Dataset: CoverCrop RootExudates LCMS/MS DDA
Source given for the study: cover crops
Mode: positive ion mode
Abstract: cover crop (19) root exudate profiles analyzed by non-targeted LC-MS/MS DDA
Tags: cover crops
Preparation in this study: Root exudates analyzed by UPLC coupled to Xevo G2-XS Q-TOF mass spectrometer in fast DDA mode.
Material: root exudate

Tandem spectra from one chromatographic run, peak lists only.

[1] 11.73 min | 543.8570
> 15 % at m/z 113.1007	125.1001	271.1918	312.2361	317.1433	364.1576	366.7671	468.2478	499.2616	525.3411.

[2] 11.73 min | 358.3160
> 15 % at m/z 95.0868	148.1136	157.0974	165.0807	175.0684	226.9821	234.0407	299.1737	322.2588	323.1234.

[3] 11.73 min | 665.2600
> 15 % at m/z 281.2454	282.2586	284.0883	297.0948	309.2830	310.2878	311.1308	413.1501	414.1558	541.2004.

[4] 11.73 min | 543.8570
> 15 % at m/z 107.9692	175.1394	215.9484	217.0441	219.0330	224.0606	237.1606	317.1925	321.7320	501.4068.

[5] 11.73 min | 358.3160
> 15 % at m/z 135.0964	156.0937	158.1078	159.0052	161.0411	188.1471	218.0635	245.1274	259.1363	299.3116.

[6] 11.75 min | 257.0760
> 15 % at m/z 128.0468	128.0566	131.0963	156.0521	195.1131	211.0442	216.0790	229.0899	230.0926	255.1041.

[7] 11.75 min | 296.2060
> 15 % at m/z 109.0639	109.0951	139.1152	151.1451	171.1065	172.8624	214.1334	255.2277	255.2394	282.1106.

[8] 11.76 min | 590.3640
> 15 % at m/z 123.1239	137.1035	140.0775	175.1376	254.1369	292.1636	529.2906	532.3297	533.9734	554.4501.

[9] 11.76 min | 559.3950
> 15 % at m/z 160.0763	498.3062.
≤ 15 % at m/z 145.0488	161.0881	243.1393	274.1598	332.1588	497.1801	498.1830	533.9351.

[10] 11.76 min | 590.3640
> 15 % at m/z 124.0829	160.0785	264.1801	308.2272	371.3334	461.6950	510.4286	512.7355	515.1534	530.3196.

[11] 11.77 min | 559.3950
> 15 % at m/z 128.0524	145.0502	160.0746	160.0835	498.1843.
≤ 15 % at m/z 145.0561	353.0514	373.1953	465.3442	499.1939.

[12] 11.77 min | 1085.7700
> 15 % at m/z 160.0738	213.0864	333.0815	553.2244	591.2921	593.1208	606.1836	673.7692	893.4369	1007.4208.

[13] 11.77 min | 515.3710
> 15 % at m/z 100.0514	208.1396	227.9856	249.1354	263.1931	335.9018	342.1148	404.6941	427.3471	431.1665.

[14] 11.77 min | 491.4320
> 15 % at m/z 210.1862.
≤ 15 % at m/z 112.8976	143.0838	149.0614	211.1808	211.1884	227.2102	244.0746	365.2077	459.1420.

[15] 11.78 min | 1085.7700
> 15 % at m/z 368.0339	567.9290	637.9947	669.9039	910.4457	923.9953	925.4681	954.1012	1065.2784	1069.7531.

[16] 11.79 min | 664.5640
> 15 % at m/z 107.9737	281.2393	281.2516	283.2680	303.2074	309.2806	603.3538	626.4017	633.3551	634.3117.

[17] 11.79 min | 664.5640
> 15 % at m/z 121.0466	130.0482	158.1326	281.2486	309.2769	310.2881	540.0795	578.7780	617.5059	625.8809.

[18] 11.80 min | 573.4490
> 15 % at m/z 236.1355.
≤ 15 % at m/z 132.0835	193.1253	237.1396	266.8847	513.4335	514.4399	542.3016.

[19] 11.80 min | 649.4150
> 15 % at m/z 234.0525	243.1304	268.1814	458.3263	470.4015	487.2060	519.3335	588.1594	612.2322	641.4312.

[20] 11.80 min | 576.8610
> 15 % at m/z 117.1054	151.1470	165.1001	271.1204	405.2255	470.9089	497.0241	547.3624	560.4994	575.2568.

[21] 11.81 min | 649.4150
> 15 % at m/z 133.0817	316.9988	349.1232	371.0771	374.1552	385.9763	407.7210	510.1815	575.3468	603.4816.

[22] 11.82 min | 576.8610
> 15 % at m/z 109.1076	160.0794	164.1136	227.0872	236.9544	348.2952	353.2349	441.2817	491.3229	515.4468.

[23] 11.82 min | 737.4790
> 15 % at m/z 737.4857.
≤ 15 % at m/z 178.1181	302.1806	483.5207	489.1516	549.9813	675.2639	697.5842	710.4039	720.3263.

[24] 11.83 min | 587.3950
> 15 % at m/z 554.3783	554.6669	554.8636	587.4023.
≤ 15 % at m/z 103.0801	218.0954	282.2723	366.1989	427.1585	505.1410.

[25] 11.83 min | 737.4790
> 15 % at m/z 348.8899	371.1355	393.2088	464.1570	473.8888	490.2063	525.3010	641.2358	693.0986	707.3231.

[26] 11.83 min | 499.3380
> 15 % at m/z 130.0497	157.1289	160.0804	301.0816	311.2544	417.4279	440.3945	458.3254	481.3220	481.4133.

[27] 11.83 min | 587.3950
> 15 % at m/z 130.0717	268.1054	351.2673	354.1895	397.1627	414.2090	417.8936	425.0639	508.8502	554.8638.

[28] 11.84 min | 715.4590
> 15 % at m/z 155.1008	176.1418	424.1069	443.3210	516.4582	554.8267	638.3007	686.2331	692.3992	698.4832.

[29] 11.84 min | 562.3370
> 15 % at m/z 148.0405	152.0480	207.1099	251.0051	270.0951	326.2038	374.9290	404.1627	516.2985	562.3410.

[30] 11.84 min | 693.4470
> 15 % at m/z 693.4426.
≤ 15 % at m/z 287.1524	376.1756	412.1645	421.3647	430.2035	436.0996	453.3405	491.1136	571.1678.

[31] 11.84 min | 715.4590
> 15 % at m/z 715.4626.
≤ 15 % at m/z 115.0860	341.0302	493.0215	513.3276	539.2286	559.6916	591.3928	690.7359	698.4390.

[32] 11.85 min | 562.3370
> 15 % at m/z 103.0822	249.0427	395.2365	405.3024	436.9484	439.8155	476.1096	492.3955	531.2040	549.0040.

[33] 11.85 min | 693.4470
> 15 % at m/z 693.4551.
≤ 15 % at m/z 109.0631	133.0954	172.0257	182.9589	492.8780	504.1737	588.3603	611.9481	657.6185.

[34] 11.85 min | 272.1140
> 15 % at m/z 135.1115	147.1155	172.0901	230.0902	230.1495	242.0962	245.1192	257.1209	257.1512	269.1218.

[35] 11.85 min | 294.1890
> 15 % at m/z 105.0646	105.0762	106.0835	182.1004	196.1086	201.0580	210.1304	222.1258	279.2192	294.1902.

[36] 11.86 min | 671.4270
> 15 % at m/z 131.0713	335.3074	443.2917	459.2701	493.0997	573.4123	574.4867	591.3467	609.1642	617.4438.

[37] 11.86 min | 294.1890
> 15 % at m/z 134.0825	135.0788	194.0918	201.0473	210.1349	222.1286	224.1423	239.1678	279.0787	294.1915.

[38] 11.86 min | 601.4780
> 15 % at m/z 162.1160	269.1390	292.2090	302.1796	308.1482	309.2719	319.2096	515.5980	541.4664	571.2413.

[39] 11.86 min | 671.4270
> 15 % at m/z 117.0702	220.1265	295.9107	301.1450	352.1635	401.0897	443.0396	565.6917	626.3004	642.3237.

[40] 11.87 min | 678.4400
> 15 % at m/z 137.1120	160.0892	245.1128	295.2599	308.2144	309.2770	315.2424	341.1559	343.1839	499.3172.

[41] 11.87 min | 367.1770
> 15 % at m/z 100.1101	121.1021	167.0641	193.1581	238.0931	262.1232	265.0648	321.1431	326.9772	335.1982.

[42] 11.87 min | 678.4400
> 15 % at m/z 156.9513	281.2625	309.2816	375.1628	489.1817	504.1695	525.8625	536.3021	661.5779	662.9268.

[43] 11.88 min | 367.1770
> 15 % at m/z 212.2419	243.1703	254.0392	307.1550	321.1673	326.2167	326.9715	326.9873.
≤ 15 % at m/z 179.0744	327.2805.

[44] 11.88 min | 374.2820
> 15 % at m/z 266.9979	268.0014	268.9949.
≤ 15 % at m/z 75.0465	190.0863	204.9606	246.1411	313.1168	317.2130	356.0757.

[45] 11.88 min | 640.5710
> 15 % at m/z 283.2640.
≤ 15 % at m/z 255.2257	255.2384	284.2693	311.2943.

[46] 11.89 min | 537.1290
> 15 % at m/z 281.0487	281.0643	326.9827	339.1534	339.1859	355.0701	394.9256	415.0329	416.0554	479.3222.

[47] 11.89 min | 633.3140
> 15 % at m/z 204.1364	265.1160	429.4620	443.1031	578.1551	623.4088	633.3130.
≤ 15 % at m/z 259.1620	559.1369	610.2871.

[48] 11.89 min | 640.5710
> 15 % at m/z 283.2625.
≤ 15 % at m/z 255.2343	284.2664	311.2947.

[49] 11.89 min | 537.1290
> 15 % at m/z 147.0742	223.0683	281.0470	281.0588	282.0551	326.9756	355.0709	356.0844	411.1105	457.9008.

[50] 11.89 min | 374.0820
> 15 % at m/z 73.0471	73.0527	119.0896	267.0100	268.0049	268.9941	269.0133	270.0048.
≤ 15 % at m/z 161.0445	269.9924.

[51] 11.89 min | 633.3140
> 15 % at m/z 297.0775	298.0899	373.2341	433.1964	454.1425	555.1427	571.2462	576.1116	602.2944	605.4238.

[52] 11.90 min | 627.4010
> 15 % at m/z 627.4067.
≤ 15 % at m/z 173.1410	371.1549	415.7840	465.3267	564.8169	581.3602	601.7006	609.3178	610.4265.

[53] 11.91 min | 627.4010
> 15 % at m/z 117.0933	133.0825	285.1802	344.1727	401.0652	456.3356	467.2363	568.3646	569.2538	569.3907.

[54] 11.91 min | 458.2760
> 15 % at m/z 119.0833	199.1802	205.0198	250.1282	259.1392	270.0575	350.8846	401.1649	417.2281	441.3390.

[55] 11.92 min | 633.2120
> 15 % at m/z 227.8626	284.0723	326.0854	327.0900	327.1136	384.9313	541.2155	571.2004	572.2007	602.2227.

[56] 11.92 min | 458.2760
> 15 % at m/z 130.0491	255.0577	262.1098	315.0754	323.2157	373.2398	399.2274	417.2108	417.2331	418.2507.

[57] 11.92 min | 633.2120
> 15 % at m/z 296.0705	297.0907	314.0892	327.0837	327.1007	327.1153	480.1761	540.1679	571.1771	571.1937.

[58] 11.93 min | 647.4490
> 15 % at m/z 267.0994	268.0962	281.1024	523.1838	523.1995	524.1901	524.2094	525.2057	555.2136	585.2363.

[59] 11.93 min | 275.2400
> 15 % at m/z 81.0726	93.0724	95.0881	109.1105	121.1018	218.0858	243.0858	243.0952	243.1059	260.1417.

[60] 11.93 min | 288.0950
> 15 % at m/z 256.0994	257.1068.
≤ 15 % at m/z 117.0592	229.0917	230.0986	255.0923	258.1031	258.1143	259.1328.

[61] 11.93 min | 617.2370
> 15 % at m/z 268.1016	281.1075	282.1029	298.1128	311.1197	525.2050	526.2111	555.2161.
≤ 15 % at m/z 524.2178	525.2322.

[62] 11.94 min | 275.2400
> 15 % at m/z 77.0445	91.0539	107.0891	121.0982	135.1170	149.1294	243.0934	260.1350	260.1465	261.0720.

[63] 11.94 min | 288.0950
> 15 % at m/z 256.0986	257.1060.
≤ 15 % at m/z 230.0920	230.1021	242.0928	255.0943	258.1122	259.1360.

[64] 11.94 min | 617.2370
> 15 % at m/z 268.0998	281.1042	298.1078	311.1191	312.1113	524.2014	524.2170	525.1974	525.2282	555.2018.

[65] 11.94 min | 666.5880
> 15 % at m/z 283.2640	309.2802	310.2836.
≤ 15 % at m/z 284.2622	284.2736.

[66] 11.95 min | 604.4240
> 15 % at m/z 107.9656	117.0997	175.1280	176.1398	295.1620	327.0432	376.3280	387.2459	487.9313	496.4313.

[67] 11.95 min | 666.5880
> 15 % at m/z 283.2644	309.2788.
≤ 15 % at m/z 281.2462	281.2575	284.2696	310.2848	311.2915.

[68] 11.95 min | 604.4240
> 15 % at m/z 111.0823	130.0707	174.1320	277.2255	303.1926	508.2624	555.8492	564.3200	596.7229	597.9243.

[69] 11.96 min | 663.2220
> 15 % at m/z 284.0725	314.0832	327.0860	327.0973	539.1664	540.1672	541.1676	570.1835	571.1904	601.1984.

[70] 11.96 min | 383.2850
> 15 % at m/z 135.1283	201.0615	204.0628	225.1690	255.0687	256.0961	257.1930	311.1880	337.0864	364.1718.

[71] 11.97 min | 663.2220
> 15 % at m/z 297.0861	314.0883	327.0908	539.1672	540.1764	541.1639	570.1739	571.1852	601.2009	602.2183.

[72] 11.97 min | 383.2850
> 15 % at m/z 123.1170	178.0367	189.0577	202.1353	207.1059	231.2178	281.1181	299.1310	343.2281	369.1470.

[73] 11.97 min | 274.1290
> 15 % at m/z 243.0893	259.1398.
≤ 15 % at m/z 79.0563	121.1053	216.0780	216.0943	222.9898	231.0901	258.1219	258.1338.

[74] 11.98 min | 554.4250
> 15 % at m/z 133.0851	133.0931	133.0990	208.9007	255.2674	310.0919	340.8961	343.3412	382.1355	529.9481.

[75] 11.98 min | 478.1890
> 15 % at m/z 160.0752	269.1054	384.1563	385.1573	386.1652.
≤ 15 % at m/z 255.0918	256.1002	318.1698	384.1419	416.1771.

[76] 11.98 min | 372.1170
> 15 % at m/z 149.0972	260.0254	316.0842	317.0852.
≤ 15 % at m/z 121.0632	161.0481	166.9982	167.9938	261.0234	345.1382.

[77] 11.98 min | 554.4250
> 15 % at m/z 133.0825	133.0899	275.2113	308.8279	333.2020	371.0963	381.1325	395.1605	426.0682	554.4316.

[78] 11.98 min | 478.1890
> 15 % at m/z 160.0764	256.1007	269.1092	384.1494	385.1567	416.1750.
≤ 15 % at m/z 257.1076	287.1191	386.1528	386.1692.

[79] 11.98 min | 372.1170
> 15 % at m/z 149.0951	260.0201	316.0844.
≤ 15 % at m/z 121.0673	121.1000	223.1517	245.1286	261.0185	317.0882	323.2357.

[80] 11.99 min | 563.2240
> 15 % at m/z 130.0657	160.0759	384.1504	501.2070.
≤ 15 % at m/z 145.0507	161.0798	257.1012	358.1332	371.1514	502.2064.

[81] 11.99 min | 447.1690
> 15 % at m/z 256.1024	269.1052	384.1503	384.1664	385.1554	386.1694.
≤ 15 % at m/z 257.1136	370.1335	371.1344	386.1531.

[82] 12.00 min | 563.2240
> 15 % at m/z 130.0698	160.0764	245.1108	257.1067	358.1422	372.1523	382.1445	384.1534	501.2064	502.2081.

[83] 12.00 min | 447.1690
> 15 % at m/z 255.0986	269.1057	269.1149	370.1436	384.1499	385.1565	386.1609.
≤ 15 % at m/z 256.1018	257.1075	386.1804.

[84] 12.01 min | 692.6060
> 15 % at m/z 309.2798.
≤ 15 % at m/z 310.2844.

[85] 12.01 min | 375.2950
> 15 % at m/z 120.0920	150.1271	215.0892	217.8710	239.2444	271.1579	280.0648	286.0619	287.1948	298.2458.

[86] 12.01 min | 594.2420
> 15 % at m/z 160.0793	257.1160	258.1207	384.1481	506.1834.
≤ 15 % at m/z 257.0998	257.1258	358.1280	434.3433	437.2405.

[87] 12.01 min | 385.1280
> 15 % at m/z 206.1082	230.0939	242.1145	243.0943	255.0921	256.0925	269.1066	269.1210	367.2342	370.1286.

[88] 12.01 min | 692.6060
> 15 % at m/z 309.2792.
≤ 15 % at m/z 310.2746	310.2887.

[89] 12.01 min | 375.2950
> 15 % at m/z 108.0895	133.0738	135.0269	142.0864	148.1240	161.1375	225.1193	320.1442	334.3171	375.2905.

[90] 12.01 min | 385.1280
> 15 % at m/z 173.1269	184.1242	203.0963	255.1027	256.0967	268.1002	269.1062	281.0791	370.1364	371.1512.

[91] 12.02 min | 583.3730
> 15 % at m/z 133.0867	176.1397	252.1077	281.8471	302.0783	305.2575	375.2651	476.4037	552.3240	554.3638.

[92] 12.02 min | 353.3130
> 15 % at m/z 69.0716	85.0673	97.1033	109.0966	123.1206	137.1454	145.1078	149.1291	191.1814	307.1998.

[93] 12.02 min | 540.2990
> 15 % at m/z 478.2845	479.2825	479.2999.
≤ 15 % at m/z 222.1865	267.0937	267.1062	280.0970	310.1171	363.2399	364.2413.

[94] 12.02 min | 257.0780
> 15 % at m/z 116.0496	117.0524	119.0859	128.0513	183.0514	197.8628	200.1481	230.1009	240.0816	240.0889.

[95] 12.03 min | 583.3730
> 15 % at m/z 89.0598	282.1408	284.0884	363.1135	371.2435	398.2092	540.1727	574.6650.

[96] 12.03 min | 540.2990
> 15 % at m/z 478.2839	478.3051	479.2914	509.3039.
≤ 15 % at m/z 222.1874	267.0904	279.0865	280.1011	282.1263	363.2420.

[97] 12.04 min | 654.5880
> 15 % at m/z 269.2499	283.2646	284.2734	297.2836	311.3098.
≤ 15 % at m/z 298.2993	311.2897	312.2918	400.6822	411.8195.

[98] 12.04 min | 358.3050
> 15 % at m/z 95.0845	105.0685	116.0528	135.1205	189.0723	199.0820	229.1091	231.1231	290.2099	329.7608.

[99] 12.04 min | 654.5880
> 15 % at m/z 269.2448	283.2618	284.2670	297.2798	311.2930	311.3034	312.3035.
≤ 15 % at m/z 210.1541	284.2860	298.2787.

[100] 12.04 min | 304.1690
> 15 % at m/z 91.0633	235.1170	243.0886	243.1018.
≤ 15 % at m/z 130.0675	153.0094	218.0952	249.1523	268.1139	275.1342.
